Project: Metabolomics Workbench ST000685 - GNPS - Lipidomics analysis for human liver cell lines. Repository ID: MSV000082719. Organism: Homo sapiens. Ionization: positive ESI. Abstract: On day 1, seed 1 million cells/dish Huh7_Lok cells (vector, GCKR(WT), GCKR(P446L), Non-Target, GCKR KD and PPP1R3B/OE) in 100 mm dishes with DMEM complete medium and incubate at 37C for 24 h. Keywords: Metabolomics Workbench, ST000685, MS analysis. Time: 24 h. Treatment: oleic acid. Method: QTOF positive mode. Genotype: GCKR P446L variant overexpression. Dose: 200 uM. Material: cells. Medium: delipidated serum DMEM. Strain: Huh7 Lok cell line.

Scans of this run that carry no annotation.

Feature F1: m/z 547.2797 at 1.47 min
59.062 148 / 89.061 25 / 119.085 59 / 133.086 64 / 184.071 95 / 185.071 40 / 209.116 29 / 222.142 29 / 248.209 40 / 291.230 71 / 292.235 38 / 336.254 30 / 403.234 29 / 404.237 81 / 487.202 19 / 530.378 464 / 547.282 1000

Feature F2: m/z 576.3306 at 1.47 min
88.113 612 / 313.279 27 / 413.289 52 / 455.178 33 / 459.250 66 / 479.397 45 / 496.415 57 / 496.424 38 / 518.317 230 / 576.334 1000

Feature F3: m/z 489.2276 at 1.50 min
105.070 371 / 119.048 99 / 121.064 20 / 143.084 17 / 225.123 20 / 229.083 24 / 249.114 29 / 265.107 28 / 293.103 45 / 369.170 117 / 383.147 74 / 429.149 17 / 431.169 20 / 489.227 1000

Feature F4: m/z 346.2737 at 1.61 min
97.064 8 / 98.986 104 / 121.107 19 / 135.113 30 / 145.097 31 / 173.098 45 / 173.132 17 / 174.992 67 / 175.146 34 / 230.110 51 / 252.994 67 / 284.300 71 / 286.273 57 / 305.185 30 / 311.221 90 / 329.004 77 / 346.273 1000

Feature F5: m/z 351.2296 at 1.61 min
158.094 5 / 186.998 11 / 191.182 11 / 268.996 26 / 293.179 83 / 334.275 7 / 351.229 1000

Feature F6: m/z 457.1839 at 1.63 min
59.061 14 / 104.992 49 / 250.944 16 / 277.200 61 / 295.208 13 / 296.289 29 / 299.196 309 / 311.198 18 / 337.225 47 / 337.265 16 / 355.221 15 / 375.179 132 / 415.177 16 / 457.185 1000

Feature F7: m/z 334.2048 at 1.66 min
219.173 205 / 293.179 1000 / 311.190 319 / 334.204 63

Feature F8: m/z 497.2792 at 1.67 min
86.097 12 / 104.108 59 / 124.999 18 / 184.073 298 / 185.075 79 / 314.275 17 / 373.213 13 / 415.172 32 / 437.186 21 / 441.217 78 / 479.334 98 / 497.279 1000

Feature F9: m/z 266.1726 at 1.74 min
121.027 45 / 122.032 75 / 149.023 485 / 150.026 605 / 206.084 117 / 224.099 81 / 266.172 1000

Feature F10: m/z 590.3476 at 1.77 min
88.112 329 / 113.060 30 / 146.981 76 / 165.093 27 / 177.111 31 / 184.074 28 / 312.256 49 / 327.291 51 / 350.213 44 / 473.265 269 / 508.214 34 / 510.456 47 / 532.338 524 / 555.365 33 / 573.401 134 / 590.348 1000

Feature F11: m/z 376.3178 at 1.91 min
256.963 125 / 274.969 35 / 302.183 20 / 312.292 12 / 359.271 12 / 376.318 1000

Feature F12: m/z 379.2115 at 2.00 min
214.953 51 / 232.075 122 / 250.087 126 / 319.194 1000 / 337.206 270 / 362.214 46

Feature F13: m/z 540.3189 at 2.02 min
86.098 33 / 104.109 218 / 133.087 62 / 146.983 11 / 162.947 17 / 203.003 95 / 264.896 73 / 327.191 73 / 475.269 49 / 489.230 39 / 498.192 100 / 532.333 62 / 540.318 1000

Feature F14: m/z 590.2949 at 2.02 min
473.262 499 / 532.335 947 / 590.293 1000

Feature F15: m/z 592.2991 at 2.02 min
104.108 151 / 266.058 42 / 327.288 59 / 451.343 69 / 473.263 412 / 475.268 56 / 492.336 72 / 532.336 1000 / 534.345 164 / 540.328 60 / 592.294 965

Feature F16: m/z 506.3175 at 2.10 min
104.107 30 / 184.072 36 / 228.269 68 / 334.311 62 / 365.305 671 / 465.182 88 / 471.232 34 / 483.188 30 / 488.315 159 / 506.323 1000

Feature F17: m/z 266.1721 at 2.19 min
115.076 27 / 122.032 27 / 149.022 443 / 150.026 554 / 164.998 58 / 182.123 33 / 231.152 38 / 266.173 1000

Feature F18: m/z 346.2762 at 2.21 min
98.985 119 / 108.046 64 / 219.213 49 / 237.223 57 / 282.280 1000 / 305.143 52 / 328.270 127 / 329.006 366 / 329.270 66 / 346.275 435

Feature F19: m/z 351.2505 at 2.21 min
274.988 7 / 293.166 22 / 310.160 7 / 310.175 22 / 333.279 15 / 351.251 1000

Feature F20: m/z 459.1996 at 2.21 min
104.992 42 / 139.027 9 / 279.217 148 / 297.228 25 / 301.145 122 / 301.212 167 / 339.238 56 / 339.278 15 / 377.198 26 / 377.263 31 / 399.288 32 / 399.335 32 / 417.313 8 / 459.200 1000

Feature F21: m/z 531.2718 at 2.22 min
119.086 577 / 122.073 97 / 133.065 98 / 235.149 64 / 237.161 27 / 307.117 45 / 397.203 56 / 409.297 52 / 410.289 218 / 411.181 105 / 471.159 28 / 531.273 1000

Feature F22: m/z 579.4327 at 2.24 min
301.140 591 / 301.211 742 / 579.434 1000

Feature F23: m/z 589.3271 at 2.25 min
59.062 77 / 59.072 29 / 186.085 5 / 193.093 12 / 213.109 6 / 214.118 16 / 315.136 15 / 344.181 24 / 413.286 13 / 426.329 92 / 442.323 51 / 469.162 33 / 529.101 15 / 529.203 10 / 529.239 25 / 529.258 10 / 529.328 30 / 547.243 20 / 554.370 19 / 572.383 36 / 572.412 5 / 589.325 1000

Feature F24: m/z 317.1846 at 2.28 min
95.087 73 / 98.972 125 / 172.945 33 / 256.963 489 / 274.978 312 / 299.314 65 / 300.164 174 / 300.263 261 / 317.183 1000

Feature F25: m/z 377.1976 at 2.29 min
98.977 44 / 256.964 724 / 261.040 59 / 274.976 108 / 292.984 63 / 295.194 979 / 313.205 313 / 317.018 65 / 317.184 151 / 331.217 40 / 336.227 182 / 377.198 1000

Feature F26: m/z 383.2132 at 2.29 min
107.084 63 / 123.117 76 / 301.141 1000 / 301.211 833 / 319.269 54 / 351.292 43 / 365.340 101 / 383.214 663

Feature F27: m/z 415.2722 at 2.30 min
295.195 1000 / 313.206 326 / 331.215 66 / 355.215 113 / 355.247 47 / 355.265 80 / 373.226 73

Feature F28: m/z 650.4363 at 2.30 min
184.073 218 / 307.263 414 / 633.456 208 / 648.379 24 / 650.440 1000

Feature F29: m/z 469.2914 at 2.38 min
59.061 23 / 266.176 11 / 308.231 12 / 311.247 34 / 321.232 12 / 327.228 56 / 339.220 17 / 343.225 232 / 349.202 49 / 349.229 13 / 379.280 14 / 383.193 45 / 403.207 12 / 409.223 39 / 409.263 77 / 451.347 20 / 451.391 15 / 469.290 1000

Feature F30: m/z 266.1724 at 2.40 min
101.061 28 / 121.029 64 / 122.030 35 / 149.022 296 / 150.026 469 / 206.089 55 / 266.172 1000

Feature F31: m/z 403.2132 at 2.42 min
321.210 867 / 339.220 310 / 343.199 219 / 362.234 35 / 384.945 60 / 403.214 1000

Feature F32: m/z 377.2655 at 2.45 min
334.169 59 / 336.185 758 / 354.196 169 / 377.265 1000

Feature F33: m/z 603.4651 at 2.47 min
321.209 1000 / 339.221 242 / 603.465 640

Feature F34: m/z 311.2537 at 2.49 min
282.278 1000 / 293.293 72 / 311.253 912

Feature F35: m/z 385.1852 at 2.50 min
80.947 45 / 257.134 53 / 271.147 60 / 303.145 77 / 324.326 93 / 325.201 1000 / 327.225 383 / 341.217 114 / 343.212 302 / 368.324 61 / 385.183 314

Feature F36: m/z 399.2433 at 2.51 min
101.061 27 / 121.100 31 / 129.054 45 / 137.129 43 / 143.010 34 / 147.114 21 / 159.115 31 / 161.133 24 / 171.102 22 / 199.074 95 / 205.125 24 / 213.158 25 / 240.878 299 / 241.197 35 / 256.960 30 / 256.975 27 / 274.974 28 / 296.299 59 / 299.141 29 / 299.163 193 / 315.155 30 / 338.965 162 / 339.216 35 / 339.255 35 / 339.288 70 / 353.313 21 / 353.322 110 / 354.331 43 / 380.950 513 / 381.315 78 / 399.247 1000

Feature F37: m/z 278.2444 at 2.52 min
149.022 1000 / 205.085 224 / 278.245 91

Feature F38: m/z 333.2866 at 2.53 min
150.060 47 / 251.090 41 / 255.001 41 / 315.019 23 / 315.288 34 / 316.131 34 / 333.287 1000

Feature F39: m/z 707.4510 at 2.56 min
71.062 13 / 184.066 10 / 184.085 10 / 327.227 121 / 637.300 9 / 665.786 37 / 707.456 1000

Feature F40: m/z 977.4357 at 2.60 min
659.287 1000 / 660.289 151 / 977.435 711
